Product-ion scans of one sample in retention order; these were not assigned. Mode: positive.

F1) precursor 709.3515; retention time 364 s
vs, >70%: 89.059 / 649.315 / 707.361 | s, 30-70%: 77.005 / 121.064 / 122.102 / 173.132 / 175.112 / 408.336 / 469.260 / 497.299 / 518.821 / 529.248 / 529.283 / 543.346 / 589.298 / 606.361 / 628.486 / 649.369 / 661.750 / 706.441 / 707.766

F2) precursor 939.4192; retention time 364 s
vs, >70%: 939.420 | m, 10-30%: 124.084 / 203.145 / 221.131 / 580.309 / 599.128 / 701.342 / 759.371 / 811.540 / 879.405 / 881.463 / 936.534 / 937.485 | w, <10%: 155.085 / 195.109 / 252.270 / 282.268 / 436.367 / 519.267 / 699.394 / 819.439 / 901.145

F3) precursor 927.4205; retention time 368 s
vs, >70%: 927.417 | m, 10-30%: 365.247 / 867.406 / 925.437 | w, <10%: 117.072 / 145.099 / 175.093 / 196.120 / 199.143 / 209.129 / 282.277 / 305.222 / 357.225 / 385.177 / 425.276 / 627.312 / 669.416 / 688.338 / 747.393 / 868.396 / 925.489 / 925.538

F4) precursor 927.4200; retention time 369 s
vs, >70%: 927.421 | m, 10-30%: 867.399 / 925.447 / 925.537 | w, <10%: 87.041 / 97.038 / 133.087 / 177.116 / 221.136 / 305.223 / 365.250 / 445.272 / 546.319 / 567.293 / 687.342 / 807.384 / 808.406 / 866.409 / 868.388 / 908.050 / 923.074 / 923.456

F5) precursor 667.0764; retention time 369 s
vs, >70%: 89.058 / 665.421 / 667.076 | s, 30-70%: 133.083 / 177.108 | m, 10-30%: 117.091 / 166.095 / 175.098 / 221.136 / 247.205 / 254.142 / 291.232 / 298.167 / 301.847 / 309.191 / 407.207 / 451.228 / 609.372 / 659.743 / 660.077 / 661.421 / 664.445

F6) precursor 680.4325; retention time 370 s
vs, >70%: 89.057 / 133.085 / 680.435 | s, 30-70%: 177.113 / 221.137 / 247.204 | m, 10-30%: 80.053 / 85.099 / 87.045 / 121.064 / 124.080 / 166.087 / 188.103 / 199.122 / 210.117 / 232.131 / 265.166 / 291.229 / 363.173 / 407.204 / 674.417 / 678.780

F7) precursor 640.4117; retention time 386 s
vs, >70%: 640.413 | m, 10-30%: 637.356 | w, <10%: 89.057 / 121.099 / 133.086 / 165.088 / 171.060 / 186.084 / 209.117 / 215.086 / 257.222 / 287.144 / 375.192 / 459.271 / 518.324 / 519.303 / 553.295 / 554.302 / 577.329 / 579.314 / 580.309 / 638.356

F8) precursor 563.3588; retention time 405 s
vs, >70%: 563.360 | m, 10-30%: 89.059 / 133.086 / 177.111 / 210.117 / 552.373 / 560.881 / 561.392 | w, <10%: 80.054 / 85.097 / 166.089 / 183.212 / 199.123 / 221.139 / 265.163 / 271.267 / 333.191 / 367.264 / 439.249 / 461.266 / 552.870 / 560.421

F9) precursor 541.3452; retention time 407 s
vs, >70%: 541.348 | m, 10-30%: 133.085 / 539.371 | w, <10%: 85.098 / 89.058 / 144.077 / 188.106 / 210.119 / 221.132 / 254.143 / 270.063 / 276.155 / 301.715 / 345.235 / 377.220 / 497.275 / 530.350 / 530.863 / 538.337 / 538.831 / 538.857 / 539.322

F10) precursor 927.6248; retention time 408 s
vs, >70%: 927.625 | m, 10-30%: 925.481 | w, <10%: 89.057 / 119.085 / 133.085 / 213.172 / 267.216 / 506.330 / 625.377 / 685.407 / 686.398 / 744.434 / 745.412 / 805.439 / 865.456 / 866.461 / 867.475 / 923.517 / 923.670 / 924.486 / 924.523 / 924.684

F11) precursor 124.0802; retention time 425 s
vs, >70%: 104.929 | s, 30-70%: 83.060

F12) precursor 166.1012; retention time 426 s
vs, >70%: 124.086 | m, 10-30%: 83.062 / 139.101 / 142.964 / 148.087 | w, <10%: 84.048 / 123.066

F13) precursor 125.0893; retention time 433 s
vs, >70%: 84.054

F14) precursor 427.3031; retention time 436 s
vs, >70%: 427.303 | s, 30-70%: 120.079 / 166.086 | w, <10%: 85.063 / 95.084 / 120.052 / 121.082 / 123.116 / 125.021 / 149.060 / 149.108 / 150.058 / 166.040 / 167.086 / 172.123 / 221.866 / 242.782 / 369.291 / 369.324 / 382.305 / 383.311 / 425.315

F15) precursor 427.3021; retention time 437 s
vs, >70%: 427.303 | s, 30-70%: 166.085 | m, 10-30%: 120.079 | w, <10%: 97.100 / 121.083 / 149.062 / 167.087 / 263.235 / 382.311 / 425.299

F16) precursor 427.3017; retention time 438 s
vs, >70%: 427.303 | s, 30-70%: 166.084 | m, 10-30%: 120.081 | w, <10%: 97.103 / 105.072 / 121.080 / 122.103 / 123.117 / 135.112 / 139.075 / 166.039 / 167.088 / 226.214 / 263.229 / 316.152 / 320.177 / 320.867 / 382.313 / 383.312 / 408.370 / 409.348 / 425.172

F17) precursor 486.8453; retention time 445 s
vs, >70%: 133.085 | s, 30-70%: 89.059 / 177.110 / 210.116 / 373.212 / 478.330 / 478.837 | m, 10-30%: 80.055 / 97.097 / 134.091 / 141.166 / 144.081 / 211.247 / 316.247 / 335.231 / 363.238 / 374.054 / 476.849 / 478.777 / 481.264 / 485.343 / 486.840

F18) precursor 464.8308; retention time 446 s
vs, >70%: 89.058 / 133.084 / 177.109 / 351.203 | s, 30-70%: 124.087 / 166.059 / 166.087 / 178.115 / 188.070 / 210.114 / 232.132 / 276.152 / 337.249 / 351.706 / 427.374 / 456.321 | m, 10-30%: 80.941 / 85.098 / 157.127 / 175.095 / 350.921 / 352.214

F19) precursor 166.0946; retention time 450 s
vs, >70%: 166.096 | s, 30-70%: 124.086 | w, <10%: 139.083 / 148.050 / 148.084

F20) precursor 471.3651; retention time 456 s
vs, >70%: 471.366 | w, <10%: 85.092 / 89.058 / 184.076 / 187.037 / 199.164 / 206.193 / 229.158 / 269.158 / 289.158 / 303.136 / 329.295 / 349.191 / 349.341 / 353.338 / 410.259 / 412.032 / 423.303 / 434.366 / 444.939 / 455.339 / 469.310

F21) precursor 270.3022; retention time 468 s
vs, >70%: 214.101 / 230.142 | s, 30-70%: 98.064 / 162.099 / 230.246

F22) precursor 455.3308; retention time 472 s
vs, >70%: 455.332 | w, <10%: 125.033 / 151.073 / 169.065 / 172.164 / 173.022 / 180.926 / 239.173 / 239.909 / 302.102 / 319.341 / 326.791 / 398.334 / 399.293 / 414.340

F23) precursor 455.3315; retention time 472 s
vs, >70%: 455.334 | m, 10-30%: 262.249 | w, <10%: 88.039 / 98.982 / 151.990 / 198.923 / 226.110 / 258.235 / 272.167 / 295.090 / 351.357 / 367.299 / 452.524 / 452.807 / 453.299

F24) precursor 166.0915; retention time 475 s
vs, >70%: 124.085 | m, 10-30%: 125.094 / 148.085 | w, <10%: 123.081 / 137.108 / 149.067

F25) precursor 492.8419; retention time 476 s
vs, >70%: 311.295 | s, 30-70%: 102.071 | m, 10-30%: 97.084 / 98.981 / 149.127 / 155.096 / 177.111 / 207.102 / 220.013 / 235.111 / 237.182 / 272.192 / 333.183 / 454.934 / 477.424 / 486.243

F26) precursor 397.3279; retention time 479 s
vs, >70%: 397.328 | w, <10%: 89.056 / 155.063 / 175.014 / 175.148 / 231.097 / 243.119 / 395.352

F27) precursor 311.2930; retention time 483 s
vs, >70%: 311.296 | m, 10-30%: 102.011 / 213.147 | w, <10%: 88.072 / 95.084 / 98.070 / 109.097 / 142.001 / 142.173 / 168.039 / 178.138 / 213.109 / 268.306 / 283.153 / 307.982 / 309.163 / 309.265

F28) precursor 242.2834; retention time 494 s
vs, >70%: 242.283 | m, 10-30%: 241.147 | w, <10%: 242.246

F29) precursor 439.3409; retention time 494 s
vs, >70%: 439.340 | m, 10-30%: 437.236 | w, <10%: 87.043 / 89.057 / 98.985 / 99.987 / 107.073 / 183.099 / 184.884 / 185.116 / 197.133 / 265.094 / 353.289 / 423.196 / 424.412 / 437.193 / 437.359

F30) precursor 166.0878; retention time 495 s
vs, >70%: 124.086 | m, 10-30%: 125.089 / 148.085 | w, <10%: 84.043 / 120.079 / 124.043 / 126.088 / 149.057 / 149.080

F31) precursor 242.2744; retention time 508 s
vs, >70%: 85.099 | s, 30-70%: 81.068 / 86.060 / 174.131 / 224.021

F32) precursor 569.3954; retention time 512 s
vs, >70%: 569.401 | m, 10-30%: 282.277 / 566.573 | w, <10%: 83.085 / 109.102 / 117.090 / 139.067 / 157.119 / 176.155 / 178.111 / 249.211 / 275.116 / 283.288 / 300.691 / 311.301 / 395.350 / 514.366 / 518.541 / 527.253 / 551.346 / 566.420 / 567.388

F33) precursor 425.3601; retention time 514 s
vs, >70%: 425.359 | w, <10%: 86.097 / 98.100 / 106.050 / 117.089 / 131.086 / 152.001 / 157.099 / 191.172 / 203.177 / 204.138 / 214.201 / 243.168 / 354.274 / 360.373 / 383.156 / 402.762 / 404.342 / 408.386 / 423.234 / 423.300

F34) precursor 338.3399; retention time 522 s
vs, >70%: 338.344 | w, <10%: 83.090 / 88.073 / 95.082 / 97.067 / 111.116 / 128.104 / 139.108 / 141.164 / 177.159 / 179.037 / 195.175 / 198.194 / 199.074 / 212.204 / 238.899 / 242.881 / 267.276 / 303.298 / 321.314 / 321.809 / 336.194

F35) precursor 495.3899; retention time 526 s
vs, >70%: 98.983 | m, 10-30%: 267.170 / 435.358 / 457.335 | w, <10%: 121.104 / 138.982 / 204.258 / 284.817 / 297.173 / 367.090 / 421.118 / 433.067 / 436.361 / 437.216 / 458.361 / 492.557

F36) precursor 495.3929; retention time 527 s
vs, >70%: 98.983 | m, 10-30%: 267.172 / 435.363 | w, <10%: 85.100 / 116.992 / 267.128 / 268.185 / 436.350 / 457.348

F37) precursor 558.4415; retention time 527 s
vs, >70%: 124.086 | s, 30-70%: 117.088 | m, 10-30%: 81.030 / 123.089 / 125.086 / 126.064 / 175.131 / 186.122 / 215.149 | w, <10%: 83.062 / 87.028 / 87.041 / 98.983 / 115.073 / 146.110 / 157.101 / 215.124 / 233.175 / 244.166 / 313.205 / 371.231 / 435.353

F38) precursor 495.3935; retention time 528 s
vs, >70%: 98.983 | m, 10-30%: 267.169 / 435.357 | w, <10%: 85.099 / 100.989 / 116.995 / 436.363 / 457.341 / 458.329

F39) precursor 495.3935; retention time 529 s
vs, >70%: 98.983 | m, 10-30%: 267.170 / 435.357 / 457.340 | w, <10%: 80.971 / 116.994 / 436.364

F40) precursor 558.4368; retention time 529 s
vs, >70%: 124.086 | m, 10-30%: 117.089 / 123.090 / 125.089 / 215.145 | w, <10%: 81.031 / 98.984 / 108.084 / 109.136 / 125.070 / 126.063 / 175.131 / 186.123 / 196.135 / 220.886 / 233.171 / 244.165 / 273.181 / 291.213 / 331.218 / 369.250 / 445.281

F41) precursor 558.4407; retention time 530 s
vs, >70%: 124.086 | m, 10-30%: 117.090 / 123.091 | w, <10%: 81.030 / 87.041 / 98.985 / 101.095 / 118.091 / 123.064 / 125.075 / 126.064 / 164.931 / 175.128 / 186.124 / 215.156 / 233.172 / 244.168 / 273.186 / 291.216 / 309.247 / 331.207 / 435.353

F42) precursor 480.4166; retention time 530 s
vs, >70%: 98.983 / 264.267 | s, 30-70%: 464.444 | m, 10-30%: 252.265 / 265.272 / 283.283 | w, <10%: 83.049 / 99.987 / 109.098 / 130.046 / 198.220 / 236.244 / 253.278 / 267.170 / 268.170 / 282.278 / 435.368 / 436.365 / 437.366 / 447.454 / 459.027 / 465.452

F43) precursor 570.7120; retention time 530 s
vs, >70%: 570.716 | m, 10-30%: 138.103 / 311.286 / 567.414 | w, <10%: 98.981 / 133.082 / 136.072 / 137.073 / 175.133 / 176.136 / 177.795 / 194.989 / 223.099 / 271.235 / 273.222 / 294.202 / 368.350 / 524.350 / 528.289 / 536.276 / 567.673 / 567.898

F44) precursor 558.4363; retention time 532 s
vs, >70%: 124.086 | m, 10-30%: 123.091 / 126.066 | w, <10%: 81.029 / 85.100 / 98.984 / 117.090 / 125.080 / 125.107 / 126.095 / 166.128 / 186.123 / 204.149 / 215.145 / 233.176 / 244.135 / 255.157 / 267.179 / 273.184 / 503.324 / 505.334

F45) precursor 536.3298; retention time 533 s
vs, >70%: 101.070 | s, 30-70%: 198.908 / 282.277 | m, 10-30%: 98.985 / 180.905 / 253.044 / 283.283 / 299.304 / 365.158 / 436.352 / 477.293 / 499.279 / 534.574 | w, <10%: 126.024 / 200.910 / 208.028 / 223.073 / 309.101 / 354.125 / 363.171 / 367.091 / 482.259

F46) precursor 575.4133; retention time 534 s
vs, >70%: 117.090 | s, 30-70%: 175.132 / 186.124 / 215.142 / 233.176 | m, 10-30%: 81.031 / 108.086 / 115.077 / 125.134 / 133.087 / 135.103 / 144.099 / 211.044 / 234.177 / 235.181 / 240.837 / 302.206 / 458.340 / 479.322 / 573.036 | w, <10%: 139.099 / 168.035

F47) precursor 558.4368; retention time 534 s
vs, >70%: 124.085 | m, 10-30%: 125.070 / 125.084 / 126.064 | w, <10%: 80.944 / 98.984 / 108.086 / 117.091 / 123.090 / 125.831 / 137.109 / 175.133 / 186.119 / 214.135 / 220.895 / 236.238 / 319.271 / 413.292 / 457.281 / 458.336 / 555.455 / 556.441

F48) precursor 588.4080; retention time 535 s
vs, >70%: 98.982 / 110.067 / 117.091 / 233.180 / 421.230 / 585.465 | s, 30-70%: 111.115 / 151.118 / 153.061 / 154.050 / 157.101 / 175.134 / 198.122 / 247.830 / 248.170 / 267.189 / 310.313 / 331.731 / 355.063 / 499.767 / 561.514 / 586.049

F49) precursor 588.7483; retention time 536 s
vs, >70%: 244.164 / 558.009 / 585.467 / 586.473 | s, 30-70%: 81.028 / 99.081 / 126.026 / 153.103 / 185.134 / 187.122 / 215.145 / 302.207 / 316.244 / 357.282 / 373.275 / 376.650 / 377.207 / 396.675 / 400.263 / 531.994 / 543.520 / 585.201

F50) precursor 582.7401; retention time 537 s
vs, >70%: 117.090 | s, 30-70%: 98.982 / 244.164 / 580.256 | m, 10-30%: 81.030 / 175.130 / 186.120 / 215.148 / 233.175 / 247.829 / 267.180 / 273.186 / 282.278 / 291.212 / 302.209 / 304.149 / 306.208 / 313.200 / 389.245 / 435.363 / 535.511 / 579.251

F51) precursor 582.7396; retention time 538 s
vs, >70%: 98.983 | s, 30-70%: 117.089 / 175.131 / 186.124 / 262.253 / 302.203 | m, 10-30%: 81.030 / 145.079 / 198.908 / 215.143 / 233.171 / 248.159 / 255.160 / 263.256 / 273.184 / 282.271 / 291.213 / 435.374 / 493.309 / 566.505 / 579.240 / 580.258

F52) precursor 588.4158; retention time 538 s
vs, >70%: 117.088 / 175.133 / 215.143 / 233.162 / 247.835 / 267.175 | s, 30-70%: 154.119 / 158.113 / 206.140 / 210.807 / 248.163 / 262.251 / 263.256 / 273.188 / 283.270 / 286.859 / 310.303 / 458.299 / 505.330 / 561.342 / 585.471 / 586.460

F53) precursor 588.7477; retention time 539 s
vs, >70%: 117.088 / 151.085 / 152.082 / 157.107 / 273.189 / 475.190 / 585.465 | s, 30-70%: 81.030 / 98.979 / 130.885 / 158.117 / 186.124 / 189.163 / 249.057 / 261.224 / 263.269 / 267.830 / 302.214 / 351.239 / 409.255 / 552.932 / 586.500

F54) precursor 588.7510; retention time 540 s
vs, >70%: 247.827 | s, 30-70%: 87.041 / 117.088 / 152.080 / 175.146 / 198.902 / 210.116 / 214.161 / 233.176 / 248.924 / 267.160 / 305.880 / 399.150 / 467.300 / 496.316 / 585.490 / 586.051 | m, 10-30%: 162.022 / 273.186 / 447.287

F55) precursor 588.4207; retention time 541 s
vs, >70%: 154.119 / 175.134 / 310.311 / 585.467 | s, 30-70%: 108.083 / 119.084 / 128.078 / 215.134 / 225.152 / 228.815 / 244.165 / 275.234 / 287.193 / 400.241 / 409.267 / 419.222 / 438.790 / 507.342 / 565.390 / 583.074 / 586.049 / 588.415

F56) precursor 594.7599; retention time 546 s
vs, >70%: 117.089 / 175.132 | s, 30-70%: 186.123 / 215.142 / 233.168 | m, 10-30%: 81.030 / 99.080 / 108.087 / 112.041 / 118.094 / 135.104 / 157.102 / 198.905 / 204.161 / 223.162 / 259.848 / 264.272 / 291.202 / 310.308 / 313.202 / 327.333 / 591.390

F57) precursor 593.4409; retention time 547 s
vs, >70%: 117.090 | s, 30-70%: 215.144 / 310.311 / 590.065 / 590.399 | m, 10-30%: 98.982 / 118.094 / 137.105 / 157.105 / 175.130 / 186.115 / 233.176 / 235.178 / 244.147 / 273.119 / 291.230 / 311.309 / 333.177 / 418.309 / 563.390 / 590.720 / 591.068

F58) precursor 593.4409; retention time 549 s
vs, >70%: 117.089 | s, 30-70%: 175.129 / 186.125 / 215.146 | m, 10-30%: 81.030 / 101.096 / 187.123 / 214.143 / 233.171 / 244.160 / 310.312 / 331.220 / 349.258 / 589.573 / 590.064 | w, <10%: 99.075 / 146.109 / 182.898 / 221.163 / 289.221 / 389.240 / 535.320

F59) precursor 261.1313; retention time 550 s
vs, >70%: 261.130 | m, 10-30%: 175.066 | w, <10%: 173.089 / 189.080 / 219.126

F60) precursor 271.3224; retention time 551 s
vs, >70%: 271.319 | m, 10-30%: 99.119 / 149.070 / 174.075 / 217.198 / 230.139 / 231.144

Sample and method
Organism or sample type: Homo sapiens
Mass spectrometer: maXis
Study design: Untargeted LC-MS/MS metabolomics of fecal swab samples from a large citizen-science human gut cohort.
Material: feces
Clinical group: unhealthy (not otherwise specified)
Extract: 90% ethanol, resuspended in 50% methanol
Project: AmericanGut3K dataset
Keywords: Fecal
